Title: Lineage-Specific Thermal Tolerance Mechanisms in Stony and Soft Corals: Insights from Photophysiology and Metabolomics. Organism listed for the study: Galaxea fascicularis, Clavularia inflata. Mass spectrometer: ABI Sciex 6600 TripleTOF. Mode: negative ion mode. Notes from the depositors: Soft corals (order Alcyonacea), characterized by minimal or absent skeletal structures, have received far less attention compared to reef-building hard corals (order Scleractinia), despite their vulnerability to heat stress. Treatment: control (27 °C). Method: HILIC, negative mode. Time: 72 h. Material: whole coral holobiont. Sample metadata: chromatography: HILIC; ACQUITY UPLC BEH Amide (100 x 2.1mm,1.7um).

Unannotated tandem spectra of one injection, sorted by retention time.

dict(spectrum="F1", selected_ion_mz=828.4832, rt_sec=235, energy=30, ions={597.3121: 3, 754.5619: 3, 798.4856: 5, 828.4795: 100})

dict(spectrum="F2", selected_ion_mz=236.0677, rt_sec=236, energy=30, ions={41.9973: 22, 61.9895: 100, 110.0248: 14, 148.0244: 8, 181.0323: 55})

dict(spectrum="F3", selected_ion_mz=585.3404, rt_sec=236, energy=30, ions={152.9936: 1, 241.0041: 1, 405.2805: 4, 585.3400: 100})

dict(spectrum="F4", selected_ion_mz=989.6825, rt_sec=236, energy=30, ions={989.6759: 100})

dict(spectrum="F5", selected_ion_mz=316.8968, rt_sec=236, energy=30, ions={59.0153: 47, 115.0223: 18, 141.0060: 11, 159.0147: 100, 173.0138: 31, 174.9914: 22, 194.9036: 20, 201.0284: 14, 212.9964: 13, 217.0019: 88, 238.9812: 31, 256.9419: 14, 256.9859: 35, 298.9942: 11})

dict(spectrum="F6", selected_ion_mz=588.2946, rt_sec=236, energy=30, ions={61.9889: 100})

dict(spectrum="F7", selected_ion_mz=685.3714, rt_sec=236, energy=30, ions={61.9878: 3, 685.3676: 100})

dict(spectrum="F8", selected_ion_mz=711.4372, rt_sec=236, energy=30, ions={232.0807: 1, 711.4346: 100})

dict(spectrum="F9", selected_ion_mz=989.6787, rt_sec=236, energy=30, ions={989.5174: 4, 989.6840: 100, 989.7652: 3, 989.7867: 2})

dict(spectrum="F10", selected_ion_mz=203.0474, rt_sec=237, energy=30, ions={59.0143: 100, 159.0310: 2})

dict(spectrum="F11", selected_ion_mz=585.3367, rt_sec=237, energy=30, ions={59.0158: 2, 61.9900: 1, 78.9593: 1, 241.0152: 3, 405.2735: 2, 405.2911: 1, 541.0112: 4, 585.3402: 100})

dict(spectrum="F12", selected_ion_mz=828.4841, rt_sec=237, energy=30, ions={106.9803: 1, 766.7344: 1, 798.4706: 4, 798.4961: 1, 828.4852: 100})

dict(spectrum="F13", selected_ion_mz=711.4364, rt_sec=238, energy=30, ions={427.2668: 1, 621.3353: 1, 711.4445: 100})

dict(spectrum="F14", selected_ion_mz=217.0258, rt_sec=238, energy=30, ions={59.0143: 100, 112.9929: 3, 156.9818: 19, 173.0140: 3})

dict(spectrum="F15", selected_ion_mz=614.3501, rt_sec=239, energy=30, ions={124.0043: 2, 151.0148: 2, 356.2244: 3, 374.9860: 2, 494.2782: 6, 532.9728: 4, 570.3020: 3, 570.3406: 4, 580.3002: 6, 584.3388: 4, 584.3605: 4, 614.3515: 100})

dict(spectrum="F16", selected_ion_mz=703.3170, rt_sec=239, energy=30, ions={151.0141: 7, 287.1457: 7, 287.1674: 9, 305.1761: 47, 397.1315: 32, 415.1446: 100, 415.1623: 40, 550.1893: 10})

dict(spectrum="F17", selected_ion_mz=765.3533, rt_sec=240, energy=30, ions={179.0543: 3, 235.0725: 3, 253.0897: 3, 271.1641: 2, 289.1711: 3, 289.1980: 3, 307.1883: 59, 397.1284: 29, 415.1365: 63, 415.1507: 49, 415.2072: 3, 687.3235: 2, 705.3337: 100})

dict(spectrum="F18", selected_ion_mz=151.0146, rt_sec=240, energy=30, ions={50.0030: 14, 52.0183: 100, 59.0133: 20, 132.9292: 7})

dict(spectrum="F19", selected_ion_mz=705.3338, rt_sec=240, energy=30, ions={289.1808: 8, 307.1902: 100, 397.1330: 25, 415.1433: 58, 416.1459: 3, 705.3377: 13})

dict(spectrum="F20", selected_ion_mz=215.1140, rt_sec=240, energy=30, ions={41.0159: 2, 41.9986: 100, 59.0166: 8, 107.0245: 17, 112.0913: 32})

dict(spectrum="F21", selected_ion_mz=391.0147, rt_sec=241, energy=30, ions={52.0190: 8, 107.0243: 100, 221.9619: 5, 248.9810: 4})

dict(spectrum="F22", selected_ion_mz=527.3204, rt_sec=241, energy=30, ions={59.0153: 3, 186.1159: 8, 439.2805: 3, 527.3149: 100})

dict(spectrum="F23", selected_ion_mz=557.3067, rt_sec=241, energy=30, ions={107.0271: 2, 241.0080: 2, 377.2330: 4, 377.2514: 6, 430.9551: 1, 527.3267: 3, 557.3058: 100})

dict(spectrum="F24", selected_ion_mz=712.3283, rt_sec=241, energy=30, ions={668.2964: 4, 712.3322: 100})

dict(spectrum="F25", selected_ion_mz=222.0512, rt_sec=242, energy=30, ions={59.0105: 100})

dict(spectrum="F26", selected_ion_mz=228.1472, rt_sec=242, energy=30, ions={59.0144: 100})

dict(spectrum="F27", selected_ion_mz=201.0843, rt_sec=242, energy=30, ions={59.0150: 100})

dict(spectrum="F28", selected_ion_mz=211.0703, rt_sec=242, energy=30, ions={59.0153: 19, 124.0193: 100, 125.0279: 37, 169.0113: 53})

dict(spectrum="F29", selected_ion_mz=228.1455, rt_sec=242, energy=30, ions={59.0141: 100})

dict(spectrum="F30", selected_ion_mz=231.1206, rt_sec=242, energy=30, ions={45.9960: 2, 61.8024: 2, 61.9887: 100, 80.9624: 3})

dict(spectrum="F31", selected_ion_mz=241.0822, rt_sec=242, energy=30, ions={42.0019: 24, 114.9674: 100, 158.9569: 71})

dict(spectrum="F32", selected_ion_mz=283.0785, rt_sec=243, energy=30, ions={59.0137: 3, 61.9887: 100})

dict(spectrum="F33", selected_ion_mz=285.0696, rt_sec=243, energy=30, ions={59.0143: 34, 61.9923: 46, 63.9917: 35, 95.0141: 71, 186.0388: 100})

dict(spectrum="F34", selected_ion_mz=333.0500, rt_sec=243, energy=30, ions={59.0137: 11, 96.9575: 28, 241.0018: 100, 244.8985: 34, 254.9449: 17})

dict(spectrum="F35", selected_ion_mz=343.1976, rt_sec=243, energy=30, ions={59.0151: 21, 115.0841: 13, 185.1670: 23, 200.1440: 23, 201.0254: 21, 309.1512: 36, 343.1930: 100})

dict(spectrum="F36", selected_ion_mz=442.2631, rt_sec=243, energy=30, ions={61.9914: 8, 130.0858: 4, 186.1249: 19, 442.2641: 100})

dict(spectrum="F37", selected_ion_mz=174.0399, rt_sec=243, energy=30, ions={87.0082: 100})

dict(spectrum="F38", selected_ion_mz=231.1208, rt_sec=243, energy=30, ions={61.7994: 3, 61.9889: 100})

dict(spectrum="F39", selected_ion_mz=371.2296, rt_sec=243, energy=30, ions={87.0567: 71, 116.0682: 82, 116.0772: 100, 130.0834: 25, 185.1680: 15, 228.1684: 49, 256.2006: 35, 327.2236: 79, 327.2668: 40, 371.2270: 63})

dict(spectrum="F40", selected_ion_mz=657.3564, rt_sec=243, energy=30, ions={61.9880: 73, 411.2740: 14, 594.3575: 100})

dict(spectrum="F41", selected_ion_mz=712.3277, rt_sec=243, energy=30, ions={712.2737: 5, 712.3224: 100, 712.3492: 30, 712.3734: 5, 712.4235: 45})

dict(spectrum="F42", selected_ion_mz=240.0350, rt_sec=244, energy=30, ions={224.0273: 100})

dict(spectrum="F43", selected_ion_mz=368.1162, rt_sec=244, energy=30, ions={87.0084: 74, 135.9728: 32, 147.0299: 100})

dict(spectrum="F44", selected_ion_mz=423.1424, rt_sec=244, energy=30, ions={129.0202: 100, 191.0196: 33})

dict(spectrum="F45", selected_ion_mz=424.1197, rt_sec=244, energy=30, ions={102.0000: 35, 128.0170: 15, 203.0475: 25, 243.1337: 7, 275.1078: 73, 309.1016: 100})

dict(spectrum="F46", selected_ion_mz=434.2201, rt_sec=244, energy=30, ions={61.9888: 41, 116.0714: 19, 265.1519: 29, 371.2240: 100})

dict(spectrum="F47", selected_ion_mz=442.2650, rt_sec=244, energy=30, ions={88.0402: 11, 144.0729: 4, 442.2660: 100})

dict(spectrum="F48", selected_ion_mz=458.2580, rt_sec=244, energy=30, ions={59.0135: 19, 130.0618: 9, 414.2352: 33, 428.2481: 100, 458.2580: 52})

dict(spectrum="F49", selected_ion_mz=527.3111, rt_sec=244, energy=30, ions={186.1268: 100})

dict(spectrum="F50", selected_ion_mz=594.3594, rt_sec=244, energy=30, ions={411.2617: 50, 594.3581: 100})

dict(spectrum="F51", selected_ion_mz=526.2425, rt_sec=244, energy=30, ions={59.0164: 21, 61.9844: 21, 61.9896: 100, 124.9839: 24, 231.1215: 25, 439.2559: 23, 482.2540: 36})

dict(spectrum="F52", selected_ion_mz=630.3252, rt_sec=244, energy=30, ions={594.3487: 100, 594.3784: 79})

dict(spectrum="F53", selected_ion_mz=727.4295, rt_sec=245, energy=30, ions={727.3348: 10, 727.3859: 7, 727.4318: 100, 727.4659: 30})

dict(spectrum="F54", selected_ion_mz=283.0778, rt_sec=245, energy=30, ions={61.9886: 100})

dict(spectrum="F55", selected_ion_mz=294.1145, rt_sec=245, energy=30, ions={61.9883: 100})

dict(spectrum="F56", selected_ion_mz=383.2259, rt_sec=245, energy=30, ions={59.0137: 14, 61.9885: 4, 155.0845: 28, 213.1313: 29, 227.1417: 40, 256.9199: 100, 320.8970: 40, 338.8899: 8})

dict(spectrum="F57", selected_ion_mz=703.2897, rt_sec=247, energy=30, ions={59.0116: 14, 61.9905: 10, 175.1204: 17, 243.1785: 8, 286.1552: 13, 287.1630: 60, 305.1722: 48, 397.1361: 37, 415.1471: 100, 597.3141: 26, 600.3687: 19, 628.2913: 13, 640.9345: 53, 685.3021: 69})

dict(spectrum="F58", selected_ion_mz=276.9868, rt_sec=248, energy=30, ions={59.0156: 68, 118.9963: 12, 158.9621: 83, 172.9040: 60, 172.9889: 60, 198.9534: 64, 216.9585: 100, 240.9084: 70, 258.9247: 55, 258.9631: 55})

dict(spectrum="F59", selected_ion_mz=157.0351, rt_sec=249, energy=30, ions={59.0151: 100})

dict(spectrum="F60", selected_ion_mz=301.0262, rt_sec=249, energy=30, ions={59.0152: 37, 141.0080: 20, 159.0167: 100, 241.0020: 13})

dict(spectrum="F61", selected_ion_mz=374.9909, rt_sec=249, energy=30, ions={59.0141: 18, 173.0112: 16, 217.0031: 100, 312.9369: 5, 338.9624: 2})

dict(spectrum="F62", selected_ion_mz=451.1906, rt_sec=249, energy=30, ions={94.0278: 17, 362.8381: 100})

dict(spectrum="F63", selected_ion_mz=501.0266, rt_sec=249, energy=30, ions={59.0186: 2, 217.0019: 100, 359.0051: 91})

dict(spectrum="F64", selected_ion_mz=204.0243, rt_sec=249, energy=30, ions={59.0136: 100, 60.0169: 78, 61.9901: 32})

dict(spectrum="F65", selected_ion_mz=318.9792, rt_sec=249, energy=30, ions={59.0160: 18, 158.9579: 33, 161.0052: 42, 161.0155: 37, 176.9782: 44, 217.0049: 39, 236.9915: 30, 258.9496: 100, 258.9677: 16, 282.9767: 33})

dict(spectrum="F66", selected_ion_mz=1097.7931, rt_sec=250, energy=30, ions={1017.8103: 19, 1097.8011: 100})

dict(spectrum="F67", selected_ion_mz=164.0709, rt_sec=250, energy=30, ions={103.0542: 100})

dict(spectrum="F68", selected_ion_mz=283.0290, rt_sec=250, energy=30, ions={59.0137: 51, 61.9890: 100, 157.0324: 19, 201.0176: 6})

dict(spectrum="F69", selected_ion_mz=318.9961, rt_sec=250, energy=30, ions={161.0144: 60, 176.9633: 38, 176.9718: 100, 217.0028: 28, 217.0121: 42, 258.9627: 45})

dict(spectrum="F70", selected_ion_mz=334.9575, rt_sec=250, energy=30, ions={232.9304: 100, 274.9406: 43})

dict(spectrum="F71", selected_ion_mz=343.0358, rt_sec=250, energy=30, ions={59.0135: 76, 61.9890: 9, 157.0342: 32, 201.0249: 100})

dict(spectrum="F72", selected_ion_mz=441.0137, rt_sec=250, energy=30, ions={201.0239: 14, 217.0005: 100})

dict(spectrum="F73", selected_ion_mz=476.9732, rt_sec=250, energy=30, ions={416.9572: 100})

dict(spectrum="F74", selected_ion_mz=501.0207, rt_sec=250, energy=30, ions={59.0164: 13, 201.0239: 24, 217.0016: 100, 359.0186: 64, 438.9427: 36})

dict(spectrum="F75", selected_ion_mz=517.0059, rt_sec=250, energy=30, ions={201.0229: 33, 217.0026: 100, 217.0136: 28, 374.9864: 18})

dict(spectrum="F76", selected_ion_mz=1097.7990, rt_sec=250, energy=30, ions={1097.7477: 10, 1097.7936: 100, 1097.8383: 24})

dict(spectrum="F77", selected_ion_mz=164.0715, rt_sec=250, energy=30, ions={72.0112: 100})

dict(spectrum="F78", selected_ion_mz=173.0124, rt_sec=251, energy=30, ions={76.9708: 30, 136.9393: 100})

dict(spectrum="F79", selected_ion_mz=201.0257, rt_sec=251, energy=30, ions={59.0144: 100})

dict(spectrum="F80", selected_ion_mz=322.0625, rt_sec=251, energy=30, ions={59.0143: 100, 125.9900: 58})

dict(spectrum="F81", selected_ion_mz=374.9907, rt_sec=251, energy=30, ions={59.0136: 15, 156.9823: 4, 173.0145: 15, 217.0027: 100, 274.9349: 2})

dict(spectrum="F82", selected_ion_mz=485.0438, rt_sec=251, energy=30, ions={59.0146: 10, 201.0235: 100, 343.0279: 23, 358.9802: 8})

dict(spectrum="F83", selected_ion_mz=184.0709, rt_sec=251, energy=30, ions={41.9987: 100})

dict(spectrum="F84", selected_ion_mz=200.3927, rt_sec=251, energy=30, ions={61.9870: 100})

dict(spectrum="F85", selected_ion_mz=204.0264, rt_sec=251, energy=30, ions={45.9950: 24, 59.0128: 100, 60.0173: 13})

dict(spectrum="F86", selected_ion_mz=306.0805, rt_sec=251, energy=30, ions={147.0419: 98, 153.9967: 100, 164.0729: 62})

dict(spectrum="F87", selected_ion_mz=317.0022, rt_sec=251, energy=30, ions={59.0149: 55, 115.0259: 20, 116.9303: 33, 141.0076: 17, 159.0159: 100, 173.0141: 27, 174.9934: 11, 216.9523: 6, 216.9895: 6, 217.0065: 30, 254.9207: 6})

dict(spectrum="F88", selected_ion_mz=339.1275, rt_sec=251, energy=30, ions={59.0126: 39, 97.0404: 100, 168.0494: 99})

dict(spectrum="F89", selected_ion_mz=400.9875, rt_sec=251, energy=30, ions={59.0121: 5, 59.0191: 11, 226.1211: 32, 312.9006: 37, 341.0114: 65, 357.2183: 100})

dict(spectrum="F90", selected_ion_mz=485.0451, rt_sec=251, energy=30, ions={147.0485: 16, 201.0208: 100, 343.0258: 48})

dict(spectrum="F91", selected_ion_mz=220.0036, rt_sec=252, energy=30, ions={59.0115: 100, 59.0191: 100})
